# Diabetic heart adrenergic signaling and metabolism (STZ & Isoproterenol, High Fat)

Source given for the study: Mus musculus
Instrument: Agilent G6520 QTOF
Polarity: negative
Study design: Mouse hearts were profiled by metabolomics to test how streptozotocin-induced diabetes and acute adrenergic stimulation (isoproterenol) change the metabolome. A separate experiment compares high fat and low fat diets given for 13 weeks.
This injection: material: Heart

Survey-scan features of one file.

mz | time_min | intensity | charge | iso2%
462.946 | 19.02 | 5.1e3 | 1 | -
682.128 | 19.02 | 2.6e3 | - | -
288.964 | 19.02 | 2.4e3 | - | -
348.948 | 19.02 | 2.0e3 | - | -
78.961 | 19.04 | 5.9e3 | - | -
423.009 | 19.04 | 5.8e3 | 1 | -
696.114 | 19.04 | 4.4e3 | 1 | -
444.938 | 19.04 | 3.1e3 | 1 | -
392.951 | 19.04 | 3.1e3 | - | -
230.967 | 19.04 | 1.8e3 | - | -
401.027 | 19.05 | 5.4e4 | 1 | -
424.972 | 19.05 | 4.0e3 | - | -
429.022 | 19.05 | 2.9e3 | - | -
171.007 | 19.07 | 1.7e5 | 1 | 2
343.021 | 19.07 | 3.9e4 | 1 | -
248.985 | 19.07 | 9.6e3 | 1 | -
212.964 | 19.07 | 8.6e3 | 1 | 14
192.990 | 19.07 | 7.2e3 | - | -
365.004 | 19.07 | 5.0e3 | - | -
371.015 | 19.07 | 3.9e3 | - | -
328.955 | 19.07 | 3.4e3 | - | -
366.970 | 19.07 | 3.4e3 | - | -
290.943 | 19.07 | 2.4e3 | - | -
326.962 | 19.09 | 2.3e4 | 1 | -
404.941 | 19.09 | 4.1e3 | 1 | -
489.042 | 19.10 | 7.2e3 | 1 | -
453.017 | 19.10 | 4.2e3 | 1 | -
978.144 | 19.10 | 3.6e3 | 1 | -
431.037 | 19.12 | 1.9e4 | - | -
103.005 | 19.12 | 4.9e3 | - | -
207.064 | 19.12 | 3.1e3 | - | -
207.016 | 19.14 | 1.1e4 | 1 | 5
792.136 | 19.14 | 3.1e3 | 1 | -
387.968 | 19.14 | 2.5e3 | - | -
391.573 | 19.15 | 1.5e4 | 2 | -
388.966 | 19.15 | 9.3e3 | 1 | 12
461.047 | 19.15 | 7.2e3 | 1 | -
310.991 | 19.15 | 5.8e3 | - | -
541.035 | 19.15 | 3.4e3 | - | -
208.940 | 19.15 | 2.3e3 | - | -
